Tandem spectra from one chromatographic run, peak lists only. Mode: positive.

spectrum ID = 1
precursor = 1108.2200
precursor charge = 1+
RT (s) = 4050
552.6085(13)
553.6107(59)
554.6141(100)
555.6180(63)
556.6193(14)

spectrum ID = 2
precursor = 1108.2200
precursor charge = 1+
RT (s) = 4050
552.8514(19)
553.8491(72)
554.8319(100)
555.8224(69)
556.8056(19)

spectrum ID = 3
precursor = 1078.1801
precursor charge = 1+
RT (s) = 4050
296.3311(5)
297.3347(4)
517.3774(3)
524.5761(52)
525.5798(96)
526.5833(45)
552.6076(46)
553.6108(100)
554.6141(51)

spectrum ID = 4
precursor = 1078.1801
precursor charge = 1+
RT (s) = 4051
524.7745(66)
525.7786(86)
526.7544(28)
552.8235(65)
553.8069(100)
554.7805(35)

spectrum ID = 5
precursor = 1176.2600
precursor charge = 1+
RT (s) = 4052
552.8099(15)
553.8033(13)
554.8214(7)
622.9254(46)
623.9216(100)
624.8954(74)

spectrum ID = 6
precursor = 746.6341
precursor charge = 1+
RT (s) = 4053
184.1190(7)
552.7826(100)
605.6904(16)
728.0054(4)
728.9330(10)

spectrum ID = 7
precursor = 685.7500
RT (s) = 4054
132.1382(19)
133.1416(7)
552.6065(7)
553.6105(41)
554.6140(100)

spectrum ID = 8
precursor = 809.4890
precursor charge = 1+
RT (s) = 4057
340.1057(57)
436.4257(7)
452.6601(4)
552.8936(5)
684.8878(5)
685.8914(4)
749.8204(17)
750.7053(15)
752.1084(4)
752.9636(3)
753.8986(18)
774.0813(4)
790.9847(28)
791.9591(42)
792.6160(100)
793.2855(3)

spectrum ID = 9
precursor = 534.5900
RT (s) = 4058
283.7825(13)
284.6883(100)
324.7845(13)
325.6951(14)
353.6812(4)
503.7076(3)
506.0873(7)
518.7120(6)

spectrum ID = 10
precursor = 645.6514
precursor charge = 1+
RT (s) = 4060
403.6571(3)
491.6716(8)
505.6738(10)
519.6505(13)
529.7438(5)
533.6993(7)
543.7839(4)
547.7596(8)
561.7289(12)
575.7924(8)
587.8950(5)
589.8931(7)
599.8864(3)
609.8329(8)
626.9469(4)
627.8544(100)
628.7488(3)

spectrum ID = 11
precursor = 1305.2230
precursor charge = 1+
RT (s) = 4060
552.7792(50)
553.7859(19)
663.8134(22)
675.6600(16)
699.6274(23)
700.6716(21)
711.8693(25)
727.9460(16)
729.7134(37)
743.7896(58)
744.8506(19)
745.7712(17)
753.0437(31)
754.0067(56)
853.1337(16)
936.9185(15)
966.9684(28)
1041.0564(19)
1057.1382(16)
1083.2402(15)
1101.7108(18)
1147.5800(15)
1151.2937(23)
1243.7482(19)
1247.5760(25)
1258.6276(15)
1260.6525(24)
1287.4294(100)

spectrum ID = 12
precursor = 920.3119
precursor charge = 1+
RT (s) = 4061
146.9822(5)
149.0449(71)
167.0554(27)
209.0110(5)
221.0842(87)
225.0428(100)
227.0215(4)
239.0947(59)
281.0512(35)
285.0095(9)
295.1032(8)
299.0616(51)
355.0701(8)
359.0284(5)

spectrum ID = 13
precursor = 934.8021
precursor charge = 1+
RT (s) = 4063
551.7805(11)
552.8560(13)
553.9462(8)
577.7089(21)
578.7774(8)
579.8215(10)
603.7470(10)
605.7494(21)
615.8203(13)
617.8340(17)
631.9805(10)
643.7529(18)
651.8059(15)
652.8736(8)
761.9684(7)
794.0785(9)
847.2164(9)
875.0710(8)
877.2263(8)
879.0430(9)
882.0703(39)
883.4911(8)
884.1384(96)
898.7601(10)
900.1246(88)
901.2341(12)
916.9600(100)
918.0164(17)

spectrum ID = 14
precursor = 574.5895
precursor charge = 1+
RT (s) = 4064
162.1036(21)
215.2434(18)
317.6689(19)
321.2906(100)
333.7320(20)
484.9976(21)
522.2552(24)

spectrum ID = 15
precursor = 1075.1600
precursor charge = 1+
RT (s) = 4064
184.0735(5)
186.8905(3)
285.7903(3)
311.1414(3)
311.7290(3)
338.1222(3)
382.8779(3)
487.3657(100)
488.3691(69)
500.7216(3)
522.5602(24)
523.5657(21)
542.0485(3)
551.6042(5)
552.6088(22)
553.6117(22)
636.1542(4)
656.8079(4)
729.9800(3)
779.7451(3)
781.1656(3)
1065.7115(4)

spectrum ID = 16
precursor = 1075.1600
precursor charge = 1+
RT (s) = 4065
460.4823(3)
487.5159(100)
488.5156(69)
498.5378(4)
513.5201(4)
522.7900(49)
523.7379(36)
524.8263(6)
525.8430(8)
550.8695(10)
551.8233(4)
552.7856(42)
553.8374(35)
603.8792(7)
605.6246(6)
630.7695(4)
631.7529(5)
736.8265(8)
808.9026(5)
834.8043(6)
943.2834(3)
998.1420(8)
1001.2909(4)
1015.2552(5)
1028.1271(28)
1040.2673(4)
1057.2417(21)
1058.1705(7)

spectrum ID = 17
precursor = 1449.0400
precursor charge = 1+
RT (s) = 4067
577.6696(24)
599.8052(36)
629.8791(22)
728.8605(31)
821.6710(19)
827.6398(25)
847.9453(95)
854.7616(39)
855.7762(100)
861.7969(32)
871.7894(46)
872.8298(40)
873.7882(63)
874.8153(90)
897.1879(48)
898.2186(19)
906.6874(24)
908.7294(20)
914.8937(19)
1111.1597(28)
1181.4731(20)
1194.0824(30)
1283.1438(31)
1336.4740(19)
1389.3916(17)
1430.5732(38)
1431.6503(26)
1432.6556(20)

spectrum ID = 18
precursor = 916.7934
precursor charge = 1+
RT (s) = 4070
575.6799(32)
577.6154(5)
591.7098(10)
601.7477(8)
603.7335(16)
605.7601(6)
615.7012(5)
616.6495(4)
617.7003(73)
618.6481(3)
619.7825(17)
629.8226(4)
643.7991(11)
645.7383(24)
671.7898(4)
802.9366(3)
851.7695(4)
856.1450(3)
857.1628(4)
859.0803(4)
881.2966(5)
882.0066(13)
898.2501(15)
899.2677(36)
900.0240(100)

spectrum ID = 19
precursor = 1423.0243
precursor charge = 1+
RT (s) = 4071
547.7707(17)
574.8384(29)
575.7837(27)
576.7576(37)
602.8234(17)
614.8102(18)
750.7922(20)
810.9310(17)
811.9231(18)
818.1327(20)
822.7250(24)
836.4590(17)
847.7540(100)
848.7587(91)
849.7627(85)
850.8417(98)
871.0234(21)
872.0105(22)
876.8979(39)
1085.2363(15)
1100.4969(15)
1157.2238(17)
1184.1600(27)
1303.1366(40)
1363.8668(17)
1404.9628(72)
1405.6191(90)
1406.4642(16)

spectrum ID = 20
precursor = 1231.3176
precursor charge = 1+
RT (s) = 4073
552.7819(14)
678.9230(7)
679.9696(18)
680.9457(100)

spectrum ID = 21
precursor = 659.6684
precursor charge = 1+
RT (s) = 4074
151.1656(3)
253.3187(3)
267.3152(4)
295.3428(7)
337.4138(5)
393.4683(9)
477.7259(5)
491.6653(6)
505.5308(8)
519.6782(6)
533.7204(7)
547.8110(5)
561.8406(6)
571.7723(6)
575.6855(8)
585.7542(4)
589.8759(4)
599.8531(5)
601.8134(7)
603.8123(11)
613.9280(7)
623.8658(9)
641.0502(9)
641.8671(100)
642.8800(9)

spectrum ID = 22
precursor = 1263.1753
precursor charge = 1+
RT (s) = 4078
552.9595(40)
553.6993(35)
584.6950(19)
604.8459(20)
605.7773(17)
615.5995(14)
660.6542(23)
675.7001(19)
677.1797(20)
703.4901(12)
711.7955(33)
712.8646(58)
759.7039(13)
900.0195(13)
926.2136(14)
927.2893(13)
967.2506(20)
969.4677(14)
974.7695(29)
997.1805(16)
1103.9565(13)
1178.9866(21)
1188.1705(14)
1204.3392(27)
1206.6980(35)
1208.7263(12)
1232.4086(18)
1246.4557(100)

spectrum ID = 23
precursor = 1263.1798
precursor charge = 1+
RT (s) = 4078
552.8079(46)
603.7059(18)
627.6930(10)
631.7191(19)
632.6902(11)
638.0387(11)
649.7544(17)
659.6420(12)
660.7102(22)
675.8065(9)
680.8115(12)
684.7828(10)
700.7062(15)
701.7596(13)
702.8301(9)
708.9626(9)
710.0582(50)
711.1761(41)
712.0198(16)
786.6820(10)
925.0508(21)
979.2417(13)
1149.2926(10)
1151.0222(14)
1185.7760(22)
1218.5181(18)
1219.8452(29)
1245.3807(100)

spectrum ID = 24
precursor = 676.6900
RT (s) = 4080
616.9677(3)
618.9637(4)
620.9746(9)
630.8820(3)
640.9799(5)
641.9056(13)
644.9413(8)
647.0481(5)
649.0007(9)
650.0353(4)
658.0443(9)
658.9325(88)
659.9203(100)

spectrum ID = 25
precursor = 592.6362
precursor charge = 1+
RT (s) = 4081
494.6936(18)
562.7874(26)
573.9017(22)
574.8044(100)
575.8500(27)

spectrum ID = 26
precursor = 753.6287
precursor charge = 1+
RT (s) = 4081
585.4438(9)
641.5060(100)
697.5692(50)
753.6320(19)

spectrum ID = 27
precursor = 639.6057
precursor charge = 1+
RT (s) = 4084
145.1558(5)
158.1139(5)
173.1818(29)
174.1376(5)
201.1987(100)
202.1928(22)
219.2279(12)
621.9000(8)
622.8513(29)
623.7740(5)

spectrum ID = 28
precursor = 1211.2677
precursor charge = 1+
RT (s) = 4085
531.2266(17)
552.7899(31)
590.6147(21)
605.7683(29)
608.6615(29)
622.7991(20)
623.6821(77)
624.7480(70)
628.7181(20)
636.8819(19)
649.6671(29)
650.7665(67)
676.8375(17)
677.7350(34)
679.1765(23)
873.0410(36)
887.8525(18)
1033.4026(18)
1118.2533(19)
1129.8816(32)
1137.3257(20)
1149.4966(17)
1167.4786(29)
1168.1421(18)
1175.5885(36)
1176.2123(36)
1177.3901(22)
1193.3779(100)

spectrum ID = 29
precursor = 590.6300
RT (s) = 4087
352.7035(15)
562.8397(29)
571.8700(16)
572.8748(100)
573.7354(46)

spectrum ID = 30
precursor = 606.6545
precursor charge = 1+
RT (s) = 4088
357.3512(5)
508.7452(4)
547.7798(5)
548.7814(25)
556.9028(11)
563.7594(5)
564.8320(6)
570.8839(5)
574.8608(5)
578.8502(12)
587.8357(15)
588.8298(100)
589.8375(20)

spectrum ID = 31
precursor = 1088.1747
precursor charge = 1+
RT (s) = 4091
501.5377(100)
502.5133(14)
536.6910(12)
552.8206(15)
564.7682(4)
948.1664(7)
1028.2257(4)
1030.2288(4)
1070.3765(12)

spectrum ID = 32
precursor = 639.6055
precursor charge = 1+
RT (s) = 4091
145.1216(7)
173.1489(32)
201.1982(100)
201.8001(11)
219.2583(8)
427.7166(5)
436.6748(10)
604.9168(6)
620.8847(21)
621.9311(43)
622.8806(10)

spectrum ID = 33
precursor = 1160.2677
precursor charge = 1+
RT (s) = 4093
296.3306(5)
300.3259(13)
356.3891(3)
552.6072(61)
608.6696(100)

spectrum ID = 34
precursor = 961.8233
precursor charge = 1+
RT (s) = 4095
549.6995(5)
601.7898(6)
605.7849(25)
606.8589(7)
607.8184(11)
617.8455(6)
627.8210(7)
629.9274(7)
631.8253(9)
643.8228(27)
645.8324(20)
814.0376(5)
822.2081(11)
851.0804(5)
889.0841(5)
902.0688(14)
903.2954(16)
905.2905(5)
906.1610(5)
910.1512(29)
912.0375(96)
926.2400(6)
927.1482(18)
928.0900(95)
929.1473(13)
944.2769(22)
945.1663(100)
946.1538(63)

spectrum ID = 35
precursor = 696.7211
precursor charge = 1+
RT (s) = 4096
352.6718(15)
440.6978(14)
454.6678(3)
468.7582(4)
578.8335(4)
579.7945(4)
638.8190(3)
639.7599(3)
643.9094(4)
661.0293(4)
661.9145(4)
663.0283(13)
677.9676(9)
678.9150(100)
679.8612(12)

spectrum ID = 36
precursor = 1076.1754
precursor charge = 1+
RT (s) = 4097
296.3311(7)
524.5763(97)
525.5803(91)
552.6078(100)
553.6111(99)

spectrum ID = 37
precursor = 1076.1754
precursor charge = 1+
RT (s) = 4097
524.7875(96)
525.7717(67)
526.4282(4)
552.8210(100)
553.8153(80)

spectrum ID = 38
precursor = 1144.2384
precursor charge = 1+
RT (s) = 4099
531.7360(3)
538.9316(3)
539.7177(4)
540.6761(3)
541.6600(7)
552.8793(19)
555.5768(5)
556.7643(4)
557.6725(8)
559.6935(4)
566.8824(6)
568.8357(4)
578.9028(9)
592.9194(100)
891.8474(3)
1070.4000(3)
1084.2992(8)
1112.4207(6)
1126.4948(13)

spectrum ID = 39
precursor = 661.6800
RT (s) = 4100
549.8724(3)
577.7905(3)
585.8790(3)
591.8895(4)
603.8375(7)
604.8172(5)
605.7541(27)
619.9240(4)
625.8759(18)
642.9319(11)
643.8852(100)
644.8861(9)

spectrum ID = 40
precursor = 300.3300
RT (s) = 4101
100.1231(4)
108.8794(4)
111.1394(4)
121.0312(7)
137.0993(9)
188.0988(4)
199.2077(4)
202.1982(6)
202.9925(3)
225.2595(4)
227.1112(6)
241.2800(6)
283.2712(100)

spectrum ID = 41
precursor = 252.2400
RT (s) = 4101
138.0909(17)
140.1731(21)
155.1709(5)
180.2250(100)
180.9587(13)

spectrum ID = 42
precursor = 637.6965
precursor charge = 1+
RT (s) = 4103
95.0852(4)
97.1010(5)
109.1012(3)
267.2686(5)
268.2727(6)
281.2837(5)
282.2925(4)
284.2951(5)
296.3298(7)
297.3336(5)
298.3127(3)
301.3323(4)
314.3416(11)
315.3448(6)
324.3606(5)
325.3687(4)
338.3501(5)
353.3990(3)
355.3791(3)
370.4020(5)
371.4086(9)
380.4272(5)
381.4263(6)
426.4640(4)
581.6077(9)
609.6764(5)
618.6937(7)
619.6569(100)

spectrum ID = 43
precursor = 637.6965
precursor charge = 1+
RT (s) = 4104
581.7545(8)
592.0295(4)
602.8297(4)
605.8505(4)
607.8791(4)
609.9640(4)
618.8934(9)
619.8622(100)
620.8684(11)

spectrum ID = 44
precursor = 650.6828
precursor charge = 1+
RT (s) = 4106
590.7707(3)
592.8667(11)
594.7853(4)
604.9407(4)
615.8423(7)
622.0209(4)
631.9170(4)
632.9362(100)
633.8806(24)

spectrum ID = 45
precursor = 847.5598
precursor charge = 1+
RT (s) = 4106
95.0852(5)
97.1010(3)
109.1017(4)
123.1169(4)
184.0731(100)
185.0769(14)
204.8816(3)
267.2670(3)
593.4599(4)
594.4518(3)
595.4655(3)

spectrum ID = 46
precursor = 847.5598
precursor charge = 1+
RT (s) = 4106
184.0962(34)
322.0172(13)
495.7555(6)
563.7603(8)
567.5794(18)
568.7523(7)
590.4714(13)
591.5708(13)
592.7426(15)
593.7026(21)
594.6246(13)
595.4950(12)
662.0295(11)
662.8938(47)
773.9758(6)
784.5664(6)
786.4913(7)
787.1808(25)
788.0463(13)
788.9854(12)
790.0917(12)
791.9875(13)
811.2552(8)
815.0974(6)
815.9303(6)
829.0791(98)
830.0028(100)
830.8334(26)

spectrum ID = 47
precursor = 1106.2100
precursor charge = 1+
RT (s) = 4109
296.3312(3)
552.6071(50)
553.6103(100)
554.6140(46)

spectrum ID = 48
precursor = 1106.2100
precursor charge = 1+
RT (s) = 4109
552.8136(50)
553.7825(100)
554.7407(50)
555.3716(3)

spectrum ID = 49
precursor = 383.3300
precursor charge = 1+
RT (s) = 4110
157.1548(10)
171.2065(6)
191.2190(4)
201.0799(3)
225.1171(5)
239.1835(4)
253.2604(9)
327.2704(8)
364.6862(5)
365.4532(100)
366.6524(4)

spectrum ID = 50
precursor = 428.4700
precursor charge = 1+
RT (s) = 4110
114.1273(3)
338.3778(13)
339.3815(59)
340.3848(100)
341.3959(6)
342.4011(10)
356.3886(5)
357.3922(45)
358.3953(83)
384.4472(5)
428.4731(30)

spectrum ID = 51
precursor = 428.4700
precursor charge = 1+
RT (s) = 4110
202.0864(11)
227.2834(13)
228.1705(18)
240.7509(13)
271.3024(11)
297.7002(36)
303.1560(8)
310.6654(9)
343.2976(10)
372.3487(16)
384.6864(100)
400.3772(8)
410.2905(25)
426.4350(14)

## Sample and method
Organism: Homo sapiens
Acquired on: LTQ Orbitrap Velos
Time: 48 h
Treatment: icMERS-CoV infection
Material: primary human airway epithelial cells
Method: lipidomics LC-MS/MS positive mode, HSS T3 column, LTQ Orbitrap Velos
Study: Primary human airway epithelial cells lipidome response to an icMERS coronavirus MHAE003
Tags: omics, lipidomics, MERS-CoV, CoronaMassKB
